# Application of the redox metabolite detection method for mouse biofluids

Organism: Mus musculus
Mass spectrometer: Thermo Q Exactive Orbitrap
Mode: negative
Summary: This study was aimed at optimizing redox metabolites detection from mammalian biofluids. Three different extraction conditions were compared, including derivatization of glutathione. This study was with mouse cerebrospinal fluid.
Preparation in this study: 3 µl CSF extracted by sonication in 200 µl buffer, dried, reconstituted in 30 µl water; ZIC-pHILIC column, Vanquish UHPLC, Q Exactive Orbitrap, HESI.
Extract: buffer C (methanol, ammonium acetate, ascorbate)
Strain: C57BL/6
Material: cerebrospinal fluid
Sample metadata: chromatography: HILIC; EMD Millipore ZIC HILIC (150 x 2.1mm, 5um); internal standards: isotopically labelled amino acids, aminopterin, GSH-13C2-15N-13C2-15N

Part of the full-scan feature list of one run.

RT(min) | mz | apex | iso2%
10.66 | 426.937 | 2.4e4 | -
10.66 | 302.052 | 2.4e4 | -
10.68 | 348.956 | 6.6e4 | -
10.68 | 458.987 | 3.8e4 | -
10.68 | 118.999 | 3.7e4 | -
10.68 | 94.993 | 3.7e4 | -
10.68 | 154.087 | 2.8e4 | -
10.68 | 381.006 | 2.6e4 | -
10.68 | 111.020 | 2.5e4 | -
10.68 | 443.006 | 2.4e4 | -
10.68 | 112.999 | 2.4e4 | -
10.68 | 166.015 | 2.1e4 | -
10.68 | 155.071 | 2.1e4 | -
10.68 | 117.056 | 2.0e4 | -
10.70 | 268.977 | 3.1e4 | -
10.72 | 78.959 | 7.6e4 | -
10.72 | 421.024 | 6.1e4 | -
10.72 | 220.147 | 3.4e4 | -
10.72 | 290.971 | 2.9e4 | -
10.72 | 349.022 | 2.5e4 | -
10.72 | 165.997 | 2.3e4 | -
10.74 | 328.937 | 4.4e4 | -
10.75 | 326.974 | 8.5e4 | -
10.75 | 556.979 | 5.7e4 | -
10.75 | 496.956 | 2.9e4 | -
10.75 | 519.190 | 2.9e4 | -
10.75 | 250.978 | 2.8e4 | -
10.75 | 153.092 | 2.2e4 | -
10.75 | 280.236 | 2.0e4 | -
10.77 | 406.032 | 1.6e5 | -
10.77 | 409.044 | 8.2e4 | -
10.77 | 375.038 | 6.6e4 | -
10.77 | 381.049 | 6.4e4 | -
10.77 | 389.018 | 5.4e4 | -
10.77 | 395.969 | 4.8e4 | -
10.77 | 306.985 | 2.8e4 | -
10.79 | 261.149 | 1.1e5 | -
10.79 | 392.016 | 9.7e4 | -
10.79 | 207.023 | 8.8e4 | -
10.79 | 309.992 | 5.3e4 | -
10.79 | 93.001 | 4.9e4 | -
10.79 | 335.043 | 4.8e4 | -
10.79 | 123.056 | 4.1e4 | -
10.79 | 127.076 | 3.8e4 | -
10.79 | 169.087 | 3.7e4 | -
10.79 | 380.037 | 3.4e4 | -
10.79 | 178.095 | 3.3e4 | -
10.79 | 669.000 | 3.0e4 | -
10.79 | 422.976 | 2.9e4 | -
10.79 | 199.098 | 2.7e4 | -
10.81 | 533.206 | 2.5e4 | -
10.82 | 228.984 | 1.1e5 | -
10.82 | 207.004 | 9.5e4 | -
10.82 | 230.000 | 6.7e4 | -
10.82 | 171.066 | 5.0e4 | -
10.82 | 578.961 | 3.9e4 | -
10.82 | 185.082 | 3.8e4 | -
10.82 | 254.221 | 2.3e4 | -
10.84 | 390.955 | 2.1e4 | -
10.86 | 135.037 | 2.4e5 | -
10.86 | 310.988 | 2.3e5 | -
10.86 | 480.983 | 1.7e5 | -
10.86 | 437.006 | 1.6e5 | -
10.86 | 474.964 | 1.5e5 | -
10.86 | 72.993 | 1.4e5 | -
10.86 | 207.025 | 1.1e5 | -
10.86 | 710.990 | 9.1e4 | -
10.86 | 135.072 | 8.3e4 | -
10.86 | 667.026 | 7.4e4 | -
10.86 | 145.051 | 7.0e4 | -
10.86 | 135.019 | 5.8e4 | -
10.86 | 134.988 | 5.6e4 | -
10.86 | 232.925 | 5.0e4 | -
10.86 | 119.050 | 4.1e4 | -
10.86 | 149.097 | 3.7e4 | -
10.86 | 305.212 | 3.2e4 | -
10.86 | 86.001 | 3.1e4 | -
10.86 | 234.158 | 2.9e4 | -
10.86 | 242.220 | 2.8e4 | -
10.86 | 395.064 | 2.6e4 | -
10.86 | 277.144 | 2.6e4 | -
10.86 | 343.994 | 2.5e4 | -
10.88 | 379.033 | 2.4e5 | -
10.88 | 390.036 | 2.2e5 | -
10.88 | 307.048 | 9.5e4 | -
10.88 | 367.052 | 8.3e4 | -
10.88 | 378.037 | 5.8e4 | -
10.88 | 438.982 | 3.8e4 | -
10.88 | 426.042 | 3.8e4 | -
10.88 | 332.062 | 3.1e4 | -
10.88 | 278.056 | 2.9e4 | -
10.90 | 96.977 | 1.2e5 | -
10.90 | 279.052 | 1.2e5 | -
10.90 | 704.974 | 9.0e4 | -
10.90 | 161.046 | 8.2e4 | -
10.90 | 534.969 | 6.9e4 | -
10.90 | 438.994 | 6.8e4 | -
10.90 | 244.962 | 6.1e4 | -
10.90 | 244.970 | 5.5e4 | -
10.90 | 200.174 | 5.2e4 | -
